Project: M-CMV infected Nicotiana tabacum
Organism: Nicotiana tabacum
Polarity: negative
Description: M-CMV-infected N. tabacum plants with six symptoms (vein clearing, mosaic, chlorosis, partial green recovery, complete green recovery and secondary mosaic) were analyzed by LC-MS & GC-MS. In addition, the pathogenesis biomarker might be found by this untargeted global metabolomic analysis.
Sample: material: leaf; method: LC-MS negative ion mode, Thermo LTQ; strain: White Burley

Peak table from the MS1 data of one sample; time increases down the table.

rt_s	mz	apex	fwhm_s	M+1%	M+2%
274	561.2	8.8e2	2	-	-
274	347.1	8.7e2	12	-	-
274	325.2	6.0e3	2	22	-
274	522.8	5.8e3	2	-	-
274	251.0	3.4e3	9	-	-
274	349.2	1.8e3	3	-	-
274	545.2	1.1e3	10	-	-
274	351.3	8.7e2	14	-	-
275	399.2	1.6e3	3	-	-
275	447.2	1.3e3	2	-	-
275	822.5	7.4e2	5	-	-
275	443.2	7.2e2	5	-	-
275	132.2	3.5e3	3	-	-
275	559.3	1.1e3	7	52	-
275	569.8	1.0e3	3	-	-
275	520.5	9.2e2	14	-	-
275	429.2	9.1e2	6	-	-
275	432.5	7.8e2	4	-	-
275	342.2	7.5e2	19	-	-
276	305.1	1.8e3	2	-	-
276	692.2	9.2e2	5	-	-
276	390.9	8.7e2	11	-	-
276	476.7	7.8e2	7	-	-
276	804.8	7.6e2	5	-	-
276	777.4	7.6e2	4	-	-
276	722.5	7.3e2	4	-	-
276	453.3	1.3e3	3	-	-
276	264.9	1.2e3	7	-	-
276	723.3	9.7e2	8	-	-
276	460.6	8.1e2	9	-	-
276	474.9	7.9e2	6	-	-
276	424.7	7.8e2	16	-	-
276	274.0	7.3e2	5	-	-
276	539.5	1.4e3	5	49	-
276	286.7	1.0e3	4	-	-
276	525.4	7.2e2	11	-	-
277	691.2	2.7e3	3	-	-
277	212.1	1.3e3	13	-	-
277	272.4	1.2e3	2	-	-
277	370.7	9.8e2	7	-	-
277	259.0	9.5e2	6	-	-
277	606.9	8.6e2	2	-	-
277	851.3	8.2e2	2	-	-
277	582.4	8.1e2	4	-	-
277	433.3	1.4e3	4	-	-
277	601.5	1.1e3	4	-	-
277	431.3	1.1e3	5	-	-
277	806.9	9.3e2	6	-	-
277	635.2	9.1e2	6	-	-
277	721.4	8.7e2	2	-	-
277	484.6	8.3e2	5	-	-
277	561.5	8.0e2	11	-	-
277	607.7	7.9e2	5	-	-
277	758.4	7.6e2	10	-	-
277	727.5	7.2e2	6	-	-
277	298.2	7.2e2	11	-	-
277	564.5	7.2e2	18	-	-
277	568.8	7.1e2	6	-	-
278	343.3	1.8e3	3	-	-
278	601.2	1.8e3	4	-	-
278	334.7	1.6e3	3	-	-
278	359.3	1.3e3	5	34	-
278	365.2	9.4e2	4	-	-
278	368.7	8.7e2	3	-	-
278	703.0	7.7e2	4	-	-
278	405.2	7.3e2	8	-	-
278	144.1	4.6e3	12	-	-
278	289.1	3.2e3	2	21	25
278	642.4	1.9e3	3	52	-
278	561.2	1.1e3	8	-	-
278	668.7	1.0e3	5	-	-
278	417.2	1.0e3	5	-	-
278	644.4	9.5e2	5	-	-
278	348.4	8.5e2	6	-	-
278	617.0	7.6e2	3	-	-
278	606.2	7.2e2	3	-	-
279	456.5	1.3e3	2	-	-
279	623.4	9.0e2	5	-	-
279	546.4	8.5e2	5	-	-
279	434.3	7.9e2	14	-	-
279	835.3	1.9e3	2	-	-
279	323.2	1.9e3	3	-	-
279	440.5	1.1e3	7	-	-
279	418.6	1.1e3	13	-	-
279	625.2	7.3e2	2	-	-
280	718.7	1.3e3	4	-	-
280	488.9	1.2e3	4	-	-
280	247.0	9.9e2	15	-	-
280	468.7	9.7e2	2	-	-
280	270.6	8.0e2	3	-	-
280	689.3	1.3e3	6	-	-
280	385.1	1.1e3	4	-	-
280	549.2	9.2e2	4	-	-
280	809.3	8.5e2	5	-	-
280	664.7	8.4e2	5	-	-
280	775.2	7.8e2	5	-	-
280	772.4	7.7e2	4	-	-
281	174.1	4.9e3	2	-	-
281	747.4	3.2e3	2	64	-
281	660.7	1.2e3	4	-	-
281	258.6	1.2e3	10	-	-
281	563.4	1.2e3	5	-	-
281	641.3	9.6e2	6	-	-
281	575.3	7.8e2	4	-	-
281	608.6	7.4e2	5	-	-
281	349.1	7.2e2	8	-	-
281	699.1	4.5e3	3	44	-
281	250.9	4.2e3	44	-	-
281	364.7	9.5e2	3	-	-
281	547.5	8.4e2	11	-	-
281	584.7	8.2e2	4	-	-
281	335.4	7.9e2	4	-	-
281	693.3	7.7e2	8	-	-
281	609.5	7.6e2	3	-	-
281	726.5	7.6e2	6	-	-
282	217.1	5.6e3	2	-	-
282	279.1	2.0e3	2	-	-
282	807.7	2.0e3	5	67	-
282	597.5	1.1e3	3	-	-
282	569.3	9.8e2	5	-	-
282	674.4	9.5e2	6	-	-
282	665.6	9.4e2	5	-	-
282	463.4	9.0e2	11	-	-
282	368.3	8.5e2	3	-	-
282	593.4	7.2e2	4	-	-
282	453.4	5.1e3	2	41	13
282	239.0	2.2e3	3	-	-
282	620.3	7.2e2	4	-	-
283	209.1	2.4e3	4	-	-
283	565.3	1.3e3	3	-	-
283	483.2	1.3e3	3	-	-
283	459.3	1.2e3	4	-	-
283	196.1	9.1e2	34	-	-
283	607.2	9.0e2	7	-	-
283	706.5	8.5e2	13	-	-
283	832.9	7.6e2	7	-	-
283	683.5	2.4e3	4	59	-
283	321.2	1.1e3	4	-	-
283	337.4	9.7e2	6	-	-
283	379.0	9.0e2	31	-	-
283	687.2	8.8e2	7	-	-
283	351.0	8.8e2	4	-	-
283	727.3	8.4e2	6	-	-
283	585.5	8.3e2	3	-	-
284	395.3	2.6e3	3	-	-
284	645.4	1.8e3	5	-	-
284	599.4	1.5e3	5	-	-
284	821.6	7.2e2	5	-	-
284	236.3	7.1e2	6	-	-
284	499.4	1.7e3	4	-	-
284	524.8	1.0e3	5	-	-
284	218.5	8.3e2	3	-	-
284	552.4	8.0e2	9	-	-
284	698.3	7.9e2	7	-	-
284	386.6	7.7e2	3	-	-
284	829.4	7.7e2	5	-	-
284	844.5	7.4e2	4	-	-
285	333.3	1.7e3	4	-	-
285	737.1	1.6e3	2	59	-
285	401.3	7.9e2	3	-	-
285	692.5	7.3e2	4	-	-
285	270.2	2.5e3	2	-	-
285	262.5	1.8e3	2	-	-
285	261.3	1.6e3	3	-	-
285	96.2	1.6e3	2	-	-
285	567.3	1.1e3	7	-	-
285	517.3	1.1e3	8	-	-
285	719.3	8.7e2	10	-	-
285	604.0	8.5e2	4	-	-
285	780.4	8.2e2	4	-	-
285	475.3	7.9e2	5	-	-
285	705.6	7.6e2	7	-	-
285	611.4	7.3e2	13	-	-
286	838.2	1.8e3	3	-	-
286	398.9	1.8e3	3	-	-
286	330.1	1.5e3	6	-	-
286	817.4	1.1e3	2	-	-
286	631.3	1.1e3	5	-	-
286	272.4	1.1e3	19	-	-
286	582.5	1.1e3	5	-	-
286	688.9	1.1e3	11	-	-
286	460.8	8.9e2	2	-	-
286	613.4	8.7e2	10	-	-
286	391.2	7.9e2	9	-	-
286	587.1	4.9e3	4	-	-
286	106.2	3.4e3	9	-	-
286	395.4	3.4e3	2	23	-
286	586.3	2.1e3	4	-	-
286	473.0	1.6e3	3	-	-
286	609.2	1.3e3	3	-	-
286	420.9	1.1e3	6	-	-
286	176.3	1.1e3	4	-	-
286	296.5	1.1e3	4	-	-
286	500.5	1.0e3	5	-	-
286	478.5	8.8e2	5	-	-
286	648.6	8.6e2	5	-	-
286	820.8	8.4e2	5	-	-
286	663.3	8.1e2	5	-	-
286	585.2	7.1e2	11	-	-
287	779.4	1.4e3	2	-	-
